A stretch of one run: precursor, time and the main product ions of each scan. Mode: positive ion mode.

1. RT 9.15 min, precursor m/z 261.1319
# Weak (up to 5%)
97.0552, 115.0724
# Medium (5 to 25%)
95.0850, 101.0598, 102.0262, 137.0589, 143.9840, 147.0819, 155.1038, 165.1275, 176.1024, 176.9894, 187.0985, 215.8915, 219.1720, 225.0395, 242.1392
# Very strong (over 60%)
261.1336

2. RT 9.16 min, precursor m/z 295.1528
# Medium (5 to 25%)
81.0695, 111.0876, 121.0653, 121.1038, 123.0404, 123.0804, 124.0188, 135.1190, 137.1044, 139.1138, 153.0549, 153.1081, 161.0939, 163.0744, 165.1682, 177.0954, 179.1042, 191.0723, 207.1029, 209.0793, 211.0349, 221.1182, 221.2402, 225.0448, 235.1018, 237.1136, 255.0814, 277.1833, 279.1532, 279.1921, 293.1722
# Strong (25 to 60%)
109.1014, 195.0983, 235.1316, 293.1293
# Very strong (over 60%)
295.1526

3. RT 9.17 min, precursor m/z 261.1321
# Weak (up to 5%)
93.0705, 95.0841, 99.0440, 101.0621, 109.0647, 145.1047, 165.0918, 174.0761, 194.9557, 199.9957, 200.1992, 244.1278, 259.1061
# Medium (5 to 25%)
112.0490, 154.9775, 203.0968, 208.1406
# Very strong (over 60%)
261.1318

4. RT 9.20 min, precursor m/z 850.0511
# Weak (up to 5%)
101.0714, 141.0883, 144.0601, 189.0943, 250.9178, 271.9287, 292.1577, 309.1324, 309.2441, 349.2013, 439.2387, 543.3589, 847.5959
# Medium (5 to 25%)
99.0444, 115.0782, 123.0445, 123.1183, 175.9895, 183.0599, 185.9473, 195.1002, 219.0815, 227.9272, 228.9121, 231.1350, 239.0894, 245.9369, 253.1013, 253.1400, 265.1438, 319.9415, 675.9814, 809.0111, 847.4102, 850.0424
# Very strong (over 60%)
807.9988

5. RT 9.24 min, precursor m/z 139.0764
# Weak (up to 5%)
98.0686, 121.0963, 123.0822
# Medium (5 to 25%)
97.0636, 121.0796, 123.1193
# Very strong (over 60%)
139.0772

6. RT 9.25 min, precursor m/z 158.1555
# Weak (up to 5%)
112.0752
# Medium (5 to 25%)
97.1002, 99.0440, 99.0815, 102.0906, 115.9666, 116.9736, 122.0726, 125.0568, 125.9597, 139.1116
# Very strong (over 60%)
158.1558

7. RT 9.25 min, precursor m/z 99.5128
# Medium (5 to 25%)
83.0834, 89.0018
# Strong (25 to 60%)
88.0064, 95.0132
# Very strong (over 60%)
97.0114

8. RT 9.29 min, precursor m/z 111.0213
# Weak (up to 5%)
101.0121
# Medium (5 to 25%)
79.9958, 83.9956, 84.9987, 89.0034, 93.0049, 98.0020, 98.9978, 100.0125, 109.0204, 111.0226
# Strong (25 to 60%)
78.9985, 106.0153
# Very strong (over 60%)
88.0038, 97.0102

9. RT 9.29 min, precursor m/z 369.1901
# Medium (5 to 25%)
79.0547, 93.0711, 109.0322, 111.0446, 113.0604, 119.0871, 123.1165, 127.0774, 131.0697, 133.1007, 135.1189, 150.1343, 165.1621, 179.0015, 181.0896, 195.1018, 196.0737, 209.0802, 210.0775, 229.0873, 255.9985, 285.0117, 295.1248, 311.1894, 355.0656, 367.1353
# Strong (25 to 60%)
97.0642, 109.1021, 123.0426, 123.0822, 137.0584, 193.0820, 237.1111, 253.1095, 367.1764
# Very strong (over 60%)
369.1882

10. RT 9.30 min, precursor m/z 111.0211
# Medium (5 to 25%)
79.9970, 83.9972, 94.0677, 98.9979, 100.0132, 101.0092, 106.0142, 109.0206
# Strong (25 to 60%)
78.9987, 89.0038, 98.0066
# Very strong (over 60%)
88.0044, 97.0103

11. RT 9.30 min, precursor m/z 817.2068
# Medium (5 to 25%)
125.0966, 149.0457, 150.0491, 181.0893, 197.0800, 207.0324, 209.0815, 226.0475, 248.9957, 249.1138, 266.9997, 268.9762, 282.0607, 285.0104, 313.1186, 326.9685, 357.0730, 360.0381, 398.9932, 400.9811, 415.0389, 429.0926, 460.9493, 474.9947, 534.9670, 623.0380, 813.4174
# Strong (25 to 60%)
147.0662, 167.0586, 221.0858, 225.0442, 239.0945, 281.0544, 356.0716
# Very strong (over 60%)
299.0624, 355.0736

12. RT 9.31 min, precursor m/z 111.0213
# Weak (up to 5%)
79.0531, 98.9991, 100.0147
# Medium (5 to 25%)
79.9980, 83.9969, 84.9960, 89.0024, 98.0040, 109.0204
# Strong (25 to 60%)
78.9989, 106.0156
# Very strong (over 60%)
88.0052, 97.0097

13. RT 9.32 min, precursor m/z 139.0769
# Weak (up to 5%)
120.0505
# Medium (5 to 25%)
83.0496, 97.0635, 97.0781, 112.0530, 121.1028
# Very strong (over 60%)
139.0757

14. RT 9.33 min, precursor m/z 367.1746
# Medium (5 to 25%)
83.0846, 95.0872, 137.1354, 147.0825, 151.1515, 155.0774, 156.1351, 173.0928, 175.1405, 179.0043, 181.0845, 181.1210, 187.0785, 205.1270, 209.0774, 233.0489, 250.2254, 251.1190, 265.1494, 277.1436, 278.9772, 309.1666, 347.2975, 365.1652
# Strong (25 to 60%)
121.0635, 137.0582, 151.0781, 195.0674, 223.0939, 237.1158, 249.1201, 277.1805, 303.2740, 365.1971
# Very strong (over 60%)
123.0425, 123.0801

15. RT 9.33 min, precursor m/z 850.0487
# Weak (up to 5%)
83.0870, 169.0905, 175.0029, 181.0845, 209.0777, 215.9737, 216.9525, 245.9414, 284.1393, 305.1743, 311.1519, 329.1088, 380.1773, 401.1918, 411.9495, 421.2593, 451.9522, 563.9764, 675.9710, 846.3915
# Medium (5 to 25%)
123.0438, 123.0803, 137.0549, 197.0824, 227.9236, 232.9244, 247.9286, 248.9152, 319.9388, 356.0727, 443.2405, 459.2123, 543.9620, 809.0049, 850.0428
# Very strong (over 60%)
807.9993

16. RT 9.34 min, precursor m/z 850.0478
# Weak (up to 5%)
88.1112, 109.1029, 163.0779, 197.0827, 207.0999, 221.1181, 319.9275, 328.9728, 563.9652, 675.9847, 848.4383
# Medium (5 to 25%)
212.9190, 245.9381, 299.9266, 341.1587, 809.0060, 847.3948, 850.0387
# Very strong (over 60%)
808.0018

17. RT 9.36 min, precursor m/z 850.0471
# Medium (5 to 25%)
92.0299, 99.0433, 123.0420, 123.0785, 170.9925, 175.9880, 181.0872, 183.0727, 195.0994, 197.0797, 212.9129, 227.9272, 245.9408, 255.1260, 265.1077, 280.1326, 295.1497, 309.1310, 361.0910, 423.2358, 459.2234, 469.1685, 471.2177, 487.2140, 543.9738, 563.9617, 675.9815, 676.9915, 693.9979, 695.9993, 810.0084, 847.6058, 848.4093, 850.0491
# Strong (25 to 60%)
809.0126
# Very strong (over 60%)
808.0001

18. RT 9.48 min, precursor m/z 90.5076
# Medium (5 to 25%)
88.7053
# Strong (25 to 60%)
79.0000
# Very strong (over 60%)
88.0045, 89.0012

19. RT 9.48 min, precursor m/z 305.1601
# Strong (25 to 60%)
81.0680, 100.0487, 101.0603, 108.0882, 123.0813, 148.0462, 151.1443, 156.0739, 169.0882, 169.1228, 171.9580, 172.0263, 197.1515, 210.1598, 211.1366, 219.0653, 235.9822, 245.1168, 249.0464, 253.8890, 263.1505, 275.1064, 285.1407, 294.0417
# Very strong (over 60%)
99.0459, 111.0489, 113.0605, 119.0885, 139.1159, 145.0847, 149.0970, 154.0964, 247.0986, 261.1468, 261.9993, 303.1458

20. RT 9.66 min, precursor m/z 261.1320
# Weak (up to 5%)
101.0604, 105.0758, 116.9690, 123.0862, 137.0987, 175.9593, 189.0695, 201.9871, 209.1208, 215.8866, 259.1685
# Medium (5 to 25%)
83.0593, 107.0872, 115.9633, 155.1173, 185.0848, 221.0679
# Very strong (over 60%)
261.1315

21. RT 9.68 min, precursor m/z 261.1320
# Weak (up to 5%)
97.0629, 111.1170, 115.0771, 124.1207, 141.0521, 141.0714, 157.1038, 161.0960, 162.0926, 183.1033, 185.1371, 194.8521, 201.0185, 202.1213, 203.1258, 204.0788, 214.1313, 222.0034, 232.0472, 233.9032, 242.1271, 243.0883
# Very strong (over 60%)
261.1331

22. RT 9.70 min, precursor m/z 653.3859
# Weak (up to 5%)
85.0655, 87.0801, 96.0563, 97.0989, 111.0503, 112.0839, 155.1061, 179.0677, 179.1081, 193.0845, 197.0784, 199.0856, 206.2040, 211.1102, 235.1328, 263.1620, 273.1344, 295.1560, 315.1958, 329.1653, 337.1607, 345.1731, 349.1298, 369.1923, 383.1609, 383.2570, 393.1893, 397.1831, 419.2285, 650.4196
# Medium (5 to 25%)
97.0655, 123.0427, 123.0799, 195.1467, 323.1443
# Very strong (over 60%)
653.3879

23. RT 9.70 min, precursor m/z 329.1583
# Medium (5 to 25%)
95.0792, 99.0445, 99.0830, 113.0625, 115.0743, 119.0842, 121.0999, 127.0714, 137.1338, 179.1082, 181.0850, 183.0698, 189.9790, 192.9569, 193.1245, 209.1192, 217.8670, 222.8642, 223.0613, 239.0840, 250.1587, 253.1729, 263.8919, 264.8858, 268.2354, 268.2643, 281.9008
# Strong (25 to 60%)
111.0839, 123.0804, 137.0587, 197.0813, 245.8819, 255.1256, 269.1265, 327.1746
# Very strong (over 60%)
329.1555

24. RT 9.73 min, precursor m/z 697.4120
# Weak (up to 5%)
93.0708, 119.0593, 126.0663, 137.0506, 153.0544, 153.0909, 154.1337, 168.0774, 179.0650, 189.9765, 209.0778, 260.0213, 267.1192, 283.1520, 307.1668, 325.1692, 694.4613
# Medium (5 to 25%)
87.0458, 97.0649, 105.0009, 105.0714, 123.0453, 133.1030, 174.9907, 181.0842, 181.1232, 183.0640, 221.1153, 255.1279, 311.2982, 313.3173, 407.1713, 414.2201, 429.3068, 695.3667
# Very strong (over 60%)
697.4144

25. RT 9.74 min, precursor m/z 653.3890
# Weak (up to 5%)
81.0705, 95.0854, 99.0421, 136.0659, 149.1426, 151.1544, 155.0682, 155.1126, 166.0517, 174.9941, 196.1523, 197.1027, 210.0884, 211.0936, 217.1028, 221.0880, 221.1158, 295.1530, 313.1582, 332.1775, 383.1959, 419.1833, 567.0709, 627.5016, 650.6786
# Medium (5 to 25%)
101.0646, 121.1036, 123.0829, 235.1046, 243.0850, 271.1140, 279.1247, 311.2982, 329.1531, 651.3436
# Very strong (over 60%)
653.3873

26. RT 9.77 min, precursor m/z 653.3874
# Weak (up to 5%)
83.0499, 83.0862, 125.0925, 127.0781, 131.0680, 137.0579, 137.0941, 139.0355, 141.0968, 153.0934, 157.0860, 165.1330, 169.0851, 179.0676, 183.1086, 197.0810, 210.9890, 237.0206, 251.1310, 255.1634, 295.1527, 343.1320, 351.1758, 357.1484, 364.1761, 614.6330, 650.4008, 650.4281, 651.3383, 651.4612
# Medium (5 to 25%)
95.0854, 97.0659, 99.0433, 123.0820, 255.1240
# Very strong (over 60%)
653.3915

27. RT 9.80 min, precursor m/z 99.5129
# Strong (25 to 60%)
79.9961, 83.0845, 84.9923, 89.0045, 93.0010
# Very strong (over 60%)
88.0034, 97.0086

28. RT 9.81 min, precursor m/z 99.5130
# Medium (5 to 25%)
79.0016, 83.0866, 88.0047, 93.9978, 98.0086
# Strong (25 to 60%)
79.9974
# Very strong (over 60%)
97.0101

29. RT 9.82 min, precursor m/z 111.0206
# Weak (up to 5%)
91.0099, 97.9552, 98.9634, 99.0070, 100.0114, 101.0132, 111.0175
# Medium (5 to 25%)
79.9969, 83.9962, 84.9954, 89.0029, 97.9991, 106.0157, 109.0218
# Strong (25 to 60%)
78.9995
# Very strong (over 60%)
88.0049, 97.0094

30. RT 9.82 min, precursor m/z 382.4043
# Weak (up to 5%)
83.0516, 83.0881, 95.0882, 98.0357, 107.0863, 109.1011, 115.0788, 119.0870, 121.0630, 130.1264, 151.1123, 152.1515, 167.0285, 171.1048, 178.0808, 179.0699, 205.9724, 209.0817, 215.1121, 233.1556, 237.1199, 237.1891, 265.1115, 293.1411, 363.3302, 380.3201
# Medium (5 to 25%)
97.0651, 99.0446, 109.0664, 123.0413, 137.0584, 137.0968, 149.1316, 155.1037, 174.9935
# Very strong (over 60%)
382.4044

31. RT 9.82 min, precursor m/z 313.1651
# Strong (25 to 60%)
81.0748, 107.0874, 111.0825, 117.0586, 121.0991, 123.1189, 137.1003, 141.0840, 154.9848, 155.1054, 158.1086, 163.1134, 165.1153, 167.0694, 181.1259, 183.0663, 195.0961, 200.1217, 207.0920, 208.2055, 217.1494, 247.2091, 294.2199, 311.1837
# Very strong (over 60%)
93.0701, 95.0849, 123.0787, 124.0435, 138.0661, 139.1072, 149.0947, 153.0930, 193.1187, 211.1336, 237.1170, 311.1462

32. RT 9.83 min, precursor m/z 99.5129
# Medium (5 to 25%)
79.9950, 83.0887, 84.9923
# Strong (25 to 60%)
78.9991, 88.0047, 98.0083
# Very strong (over 60%)
97.0106

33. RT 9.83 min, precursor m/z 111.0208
# Weak (up to 5%)
77.0388, 84.9946, 91.0089, 97.9790, 98.9597, 100.0140
# Medium (5 to 25%)
83.9983, 84.9524, 89.0012, 93.0038, 98.9967, 106.0149, 109.0185
# Strong (25 to 60%)
98.0061
# Very strong (over 60%)
78.9992, 88.0040, 97.0103

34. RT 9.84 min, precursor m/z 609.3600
# Weak (up to 5%)
80.0271, 101.0586, 103.0355, 113.0577, 114.0601, 150.0717, 155.1123, 157.0978, 165.1307, 166.1233, 169.1926, 183.0259, 187.0935, 201.0409, 205.1969, 207.0302, 209.0823, 271.1208, 307.1502, 347.2139, 349.2124, 407.1970, 435.2756, 461.3290, 589.4707, 591.5757, 607.2639
# Medium (5 to 25%)
97.0648, 99.0440, 115.0774, 123.0420, 123.0797, 127.0762, 238.1109, 255.1170
# Very strong (over 60%)
609.3643

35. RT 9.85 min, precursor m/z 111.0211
# Weak (up to 5%)
93.0000, 101.8883, 109.0195
# Medium (5 to 25%)
78.9986, 79.9965, 83.9957, 84.9941, 89.0029, 91.0071, 92.0062, 93.0700, 97.9518, 100.0117, 107.0109
# Strong (25 to 60%)
98.0057, 106.0157
# Very strong (over 60%)
88.0050, 97.0111

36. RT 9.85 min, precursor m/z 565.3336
# Weak (up to 5%)
103.0418, 121.1018, 197.0771, 199.0945, 211.0953, 237.0441, 241.1465, 293.1803
# Medium (5 to 25%)
83.0874, 97.0646, 99.0432, 109.1035, 123.0808, 133.1048, 137.0980, 155.1030, 161.0968, 163.1151, 209.1163, 211.0273, 237.1109, 281.3029, 283.2804, 293.1261, 309.3279, 311.3132, 328.3468, 507.4025, 562.3649, 563.2693, 563.3225
# Strong (25 to 60%)
299.3072, 327.3381
# Very strong (over 60%)
282.2805, 310.3109, 565.3360

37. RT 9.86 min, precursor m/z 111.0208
# Weak (up to 5%)
78.9707, 83.0513, 91.0110, 93.0003
# Medium (5 to 25%)
79.9974, 83.9977, 89.0027, 92.0047, 93.0707, 98.0070, 100.0147, 101.0102, 106.0145, 107.0141, 109.0179, 111.0197
# Strong (25 to 60%)
78.9998
# Very strong (over 60%)
88.0047, 97.0099

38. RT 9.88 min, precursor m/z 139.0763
# Weak (up to 5%)
96.8976
# Medium (5 to 25%)
81.0156, 97.0642, 98.9696, 111.0535, 112.0510, 115.9624, 121.0881, 126.9654
# Very strong (over 60%)
139.0740

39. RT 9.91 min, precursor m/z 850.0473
# Weak (up to 5%)
97.0632, 101.0615, 113.0961, 139.0795, 151.1077, 207.1069, 247.9374, 359.9515, 388.1642, 403.2001, 459.2153, 535.2771, 695.9999, 847.4526
# Medium (5 to 25%)
99.0432, 123.0796, 175.9893, 197.0782, 209.0761, 227.9260, 228.9154, 243.9383, 245.9357, 246.9199, 253.0371, 269.1390, 369.1908, 397.1827, 437.1185, 543.9849, 655.9743, 675.9922, 809.0199, 810.0175, 850.0511
# Very strong (over 60%)
807.9999

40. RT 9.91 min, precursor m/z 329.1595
# Medium (5 to 25%)
89.0606, 101.0617, 105.0717, 107.0875, 109.0631, 111.0789, 115.0779, 119.0882, 124.0836, 138.0707, 141.0938, 161.1364, 165.0551, 177.1293, 181.0795, 195.0842, 198.1128, 212.1031, 235.1366, 255.1228, 255.1614, 257.0857, 263.8892, 264.8951, 269.1407, 281.8966, 309.1988, 327.1772
# Strong (25 to 60%)
83.0493, 99.0456, 113.0615, 123.0820, 155.0005, 197.0782, 327.1467
# Very strong (over 60%)
329.1577

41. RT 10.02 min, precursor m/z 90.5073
# Medium (5 to 25%)
79.9956, 84.9947
# Strong (25 to 60%)
79.0012
# Very strong (over 60%)
88.0050

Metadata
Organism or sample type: Eggerthella lenta
Instrument: maXis
Preparation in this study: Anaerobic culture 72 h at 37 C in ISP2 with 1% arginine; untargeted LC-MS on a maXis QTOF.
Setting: anaerobic, 37 C
Strain: AB12n2
Method: maXis
Medium: ISP2 with 1% arginine
Time: 72 h
Study: UCSF E lenta cultures of 30 isolates
